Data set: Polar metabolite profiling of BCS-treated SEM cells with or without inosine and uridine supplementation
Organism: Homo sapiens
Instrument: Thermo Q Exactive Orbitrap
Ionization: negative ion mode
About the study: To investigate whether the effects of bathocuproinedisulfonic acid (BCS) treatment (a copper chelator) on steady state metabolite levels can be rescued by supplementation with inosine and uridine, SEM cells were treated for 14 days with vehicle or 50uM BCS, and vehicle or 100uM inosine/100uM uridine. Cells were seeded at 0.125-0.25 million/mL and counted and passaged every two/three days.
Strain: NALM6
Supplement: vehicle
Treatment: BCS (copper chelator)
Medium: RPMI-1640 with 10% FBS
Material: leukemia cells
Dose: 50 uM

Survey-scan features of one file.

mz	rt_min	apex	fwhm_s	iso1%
335.062	6.16	2.7e5	20	-
215.978	6.16	1.7e5	10	-
447.059	6.18	4.9e5	16	-
189.041	6.18	4.0e5	18	-
122.026	6.18	3.8e5	91	-
520.962	6.18	3.3e5	10	-
315.036	6.18	3.2e5	16	-
245.015	6.18	2.7e5	25	-
596.978	6.18	2.2e5	9	-
490.953	6.18	2.2e5	8	-
256.046	6.18	2.0e5	13	-
158.015	6.18	1.9e5	9	-
95.014	6.18	1.1e5	22	-
365.036	6.20	7.0e5	20	-
151.027	6.20	2.4e5	16	-
112.014	6.20	2.3e5	15	-
377.053	6.22	5.3e5	14	-
389.053	6.22	2.9e5	23	-
372.026	6.22	2.5e5	17	-
815.923	6.22	2.3e5	7	-
140.000	6.22	2.2e5	14	-
130.041	6.22	1.8e5	16	-
310.978	6.22	1.6e5	12	-
375.038	6.22	1.3e5	18	-
174.013	6.24	8.1e5	20	22
373.022	6.24	7.7e5	21	-
207.052	6.24	6.5e5	25	-
503.048	6.24	4.9e5	20	-
294.993	6.24	4.2e5	48	-
431.064	6.24	3.3e5	13	-
608.976	6.24	2.8e5	12	-
201.982	6.24	2.4e5	20	-
269.039	6.24	1.9e5	25	-
172.031	6.24	1.9e5	8	-
169.989	6.24	1.8e5	18	-
784.154	6.24	1.8e5	13	-
205.036	6.24	1.8e5	12	-
87.045	6.24	1.5e5	34	-
76.012	6.24	1.5e5	10	-
394.749	6.26	7.8e5	7	-
425.003	6.26	3.3e5	22	-
699.011	6.26	2.7e5	13	-
347.044	6.26	2.6e5	9	-
101.061	6.26	1.7e5	52	-
406.992	6.28	1.1e6	9	-
88.004	6.28	5.5e5	7	-
465.070	6.28	3.9e5	18	-
493.064	6.28	2.8e5	15	-
137.037	6.28	2.6e5	18	-
379.007	6.28	2.2e5	18	-
351.960	6.28	2.0e5	12	-
131.017	6.28	2.0e5	16	-
555.021	6.28	1.8e5	10	-
337.042	6.28	1.6e5	14	-
185.010	6.28	1.3e5	8	-
203.038	6.30	9.9e5	15	-
393.049	6.30	2.3e5	18	-
297.046	6.30	2.1e5	21	-
139.024	6.30	1.9e5	29	-
219.015	6.30	1.6e5	21	-
121.001	6.30	1.5e5	35	-
679.019	6.30	1.3e5	21	-
291.036	6.32	5.2e5	22	-
385.052	6.32	4.7e5	16	-
203.021	6.32	3.2e5	15	-
191.029	6.32	2.7e5	15	-
422.996	6.32	2.2e5	51	-
202.041	6.32	2.2e5	13	-
367.974	6.32	1.9e5	49	-
290.033	6.32	1.7e5	12	-
115.005	6.34	1.8e6	16	-
157.027	6.34	1.1e6	17	-
113.037	6.34	7.5e5	18	-
333.047	6.34	7.1e5	18	-
188.026	6.34	5.5e5	10	-
187.026	6.34	4.9e5	14	-
133.016	6.34	3.7e5	20	-
320.063	6.34	2.6e5	22	-
237.062	6.34	2.3e5	20	-
304.048	6.34	1.5e5	9	-
223.025	6.34	1.5e5	22	-
417.067	6.34	1.3e5	7	-
146.047	6.36	1.6e6	18	-
119.036	6.36	1.5e6	18	-
231.051	6.36	1.4e6	16	-
460.078	6.36	1.2e6	23	-
265.056	6.36	1.2e6	18	13
172.026	6.36	1.1e6	20	-
382.966	6.36	8.9e5	27	-
287.041	6.36	7.0e5	18	-
319.048	6.36	6.1e5	39	-
288.975	6.36	3.6e5	16	-
233.048	6.36	3.6e5	13	-
116.037	6.36	3.5e5	18	-
236.005	6.36	3.4e5	18	-
203.057	6.36	3.3e5	18	-
345.064	6.36	2.8e5	13	-
186.088	6.36	1.7e5	13	-
305.023	6.36	1.6e5	13	-
376.078	6.36	1.5e5	14	-
291.974	6.36	1.4e5	9	-
87.009	6.38	1.2e6	21	-
306.035	6.38	1.1e6	17	-
71.014	6.38	8.7e5	21	-
218.036	6.38	7.8e5	13	-
113.026	6.38	6.5e5	13	-
293.051	6.38	5.8e5	40	-
422.062	6.38	5.6e5	24	-
518.963	6.38	5.4e5	16	-
151.062	6.38	4.0e5	21	-
515.088	6.38	3.8e5	13	-
274.000	6.38	3.7e5	17	-
437.074	6.38	3.5e5	21	-
275.997	6.38	3.5e5	20	-
522.078	6.38	3.4e5	25	-
129.016	6.38	2.5e5	13	-
321.001	6.38	2.4e5	17	-
273.025	6.38	2.3e5	16	-
101.005	6.38	1.9e5	17	-
139.005	6.38	1.8e5	21	-
189.053	6.38	1.4e5	31	-
152.982	6.38	1.3e5	8	-
165.998	6.38	1.2e5	5	-
361.058	6.38	1.2e5	16	-
305.051	6.39	7.0e5	40	-
153.021	6.39	6.3e5	24	-
593.117	6.39	5.7e5	20	22
287.058	6.39	5.5e5	20	-
125.026	6.39	2.7e5	23	-
143.036	6.39	2.3e5	21	-
199.026	6.39	2.1e5	24	-
149.047	6.39	2.0e5	16	-
278.013	6.39	1.8e5	17	-
276.073	6.39	1.6e5	14	-
345.083	6.39	1.4e5	20	-
201.041	6.41	1.5e6	37	-
405.047	6.41	1.3e6	24	-
476.085	6.41	1.2e6	18	17
523.074	6.41	9.2e5	35	24
169.015	6.41	5.7e5	20	-
487.094	6.41	5.7e5	16	-
453.089	6.41	4.9e5	17	-
323.043	6.41	4.6e5	22	-
531.116	6.41	4.0e5	17	-
475.089	6.41	3.9e5	13	-
398.058	6.41	3.3e5	21	-
260.054	6.41	3.3e5	14	-
257.967	6.41	2.9e5	16	-
217.017	6.41	2.5e5	37	-
322.003	6.41	2.4e5	21	-
235.046	6.41	2.2e5	25	-
189.092	6.41	2.2e5	14	-
124.995	6.41	1.5e5	27	-
88.004	6.43	1.4e6	15	-
243.051	6.43	1.3e6	24	13
320.043	6.43	1.1e6	18	-
375.074	6.43	8.4e5	18	-
217.036	6.43	5.4e5	31	-
469.084	6.43	5.0e5	16	-
410.046	6.43	4.3e5	24	-
123.010	6.43	3.4e5	42	-
374.078	6.43	2.8e5	15	-
307.037	6.43	2.7e5	14	-
261.050	6.43	2.3e5	10	-
181.015	6.43	1.6e5	8	-
395.941	6.43	1.5e5	8	-
185.047	6.43	1.3e5	14	-
215.020	6.45	1.4e6	16	-
193.036	6.45	2.2e5	43	-
360.071	6.45	2.2e5	21	-
574.111	6.45	2.0e5	16	-
367.006	6.45	2.0e5	38	-
322.047	6.45	1.6e5	16	-
148.995	6.45	1.5e5	40	-
474.086	6.45	1.5e5	16	-
118.016	6.45	1.4e5	14	-
87.009	6.47	1.5e6	6	-
141.021	6.47	1.0e6	31	-
479.085	6.47	5.6e5	30	-
164.990	6.47	2.1e5	24	-
214.036	6.47	1.7e5	17	-
418.068	6.47	1.6e5	16	-
138.990	6.47	1.2e5	10	-
230.982	6.47	1.1e5	8	-
183.031	6.49	3.8e5	25	-
421.054	6.49	3.3e5	15	-
134.048	6.49	1.8e5	7	-
393.067	6.49	1.6e5	20	-
701.027	6.49	1.3e5	9	-
720.040	6.49	1.1e5	7	-
213.041	6.49	1.1e5	23	-
181.993	6.51	1.8e6	35	8
505.064	6.51	1.5e6	21	26
575.107	6.51	8.9e5	15	33
419.065	6.51	4.3e5	15	-
225.041	6.51	2.0e5	36	-
766.543	6.51	1.6e5	43	-
441.052	6.51	1.3e5	14	-
131.036	6.53	1.1e6	15	-
408.047	6.53	7.4e5	36	-
